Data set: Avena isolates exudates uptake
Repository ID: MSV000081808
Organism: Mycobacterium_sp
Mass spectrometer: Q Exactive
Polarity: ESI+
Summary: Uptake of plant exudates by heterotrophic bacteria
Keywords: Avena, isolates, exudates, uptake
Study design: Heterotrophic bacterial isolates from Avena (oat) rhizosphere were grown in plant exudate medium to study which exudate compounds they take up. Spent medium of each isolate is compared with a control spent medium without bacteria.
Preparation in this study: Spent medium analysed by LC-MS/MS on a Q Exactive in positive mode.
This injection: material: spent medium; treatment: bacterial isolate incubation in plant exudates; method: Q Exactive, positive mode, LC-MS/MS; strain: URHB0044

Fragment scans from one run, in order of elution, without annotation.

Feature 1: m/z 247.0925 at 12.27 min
70.066 0.04
86.061 0.02
86.097 0.64
102.056 0.13
114.056 0.12
116.071 0.09
118.087 0.02
132.066 0.32
160.061 1.00
188.080 0.04
247.093 0.24

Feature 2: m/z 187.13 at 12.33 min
70.066 0.04
83.087 0.12
88.023 0.88
130.939 0.03
141.102 0.02
142.069 0.05
142.087 0.02
151.051 0.02
187.127 1.00

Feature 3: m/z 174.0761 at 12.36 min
70.066 0.11
86.061 0.06
98.985 0.14
112.076 0.08
114.056 1.00
115.087 0.13
116.071 0.07
128.071 0.44
156.066 0.02
158.082 0.20
174.077 0.64

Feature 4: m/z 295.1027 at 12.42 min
57.035 0.18
61.030 0.09
69.035 0.21
73.030 1.00
85.030 0.51
97.029 0.51
115.040 0.95
127.040 0.24
133.050 0.18
144.067 0.05
145.050 0.24
184.020 0.22
195.082 0.05
240.083 0.10

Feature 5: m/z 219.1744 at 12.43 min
57.035 0.06
103.040 0.19
117.964 0.01
129.068 0.01
176.149 0.01
203.144 0.02
212.900 0.01
219.175 1.00

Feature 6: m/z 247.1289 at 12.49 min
72.082 0.03
84.046 0.03
86.097 1.00
87.101 0.03
102.056 0.02
104.993 0.06
118.087 0.13
183.114 0.31
229.119 0.29
247.130 0.13

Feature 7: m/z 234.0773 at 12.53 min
112.074 0.25
118.087 0.02
144.994 0.96
187.108 0.04
234.078 1.00

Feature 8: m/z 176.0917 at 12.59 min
70.066 0.02
72.045 0.01
87.045 0.44
88.040 0.06
90.056 0.14
98.061 0.45
98.985 0.07
116.071 0.65
132.066 0.03
140.071 0.29
149.024 0.08
158.082 0.07
176.092 1.00

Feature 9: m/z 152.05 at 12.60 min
58.066 0.12
59.074 0.19
63.072 0.01
92.055 0.01
107.087 0.01
134.060 0.02
152.048 1.00

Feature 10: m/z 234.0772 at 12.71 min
112.074 0.21
118.062 0.09
144.994 0.86
234.078 1.00

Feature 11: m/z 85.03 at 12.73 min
51.987 0.02
55.019 0.03
57.035 0.19
85.029 1.00

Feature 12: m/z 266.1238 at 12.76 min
86.061 0.05
98.061 0.05
116.071 0.02
177.014 0.04
182.082 0.07
230.103 0.13
241.989 0.05
248.114 1.00
249.117 0.07
266.125 0.24
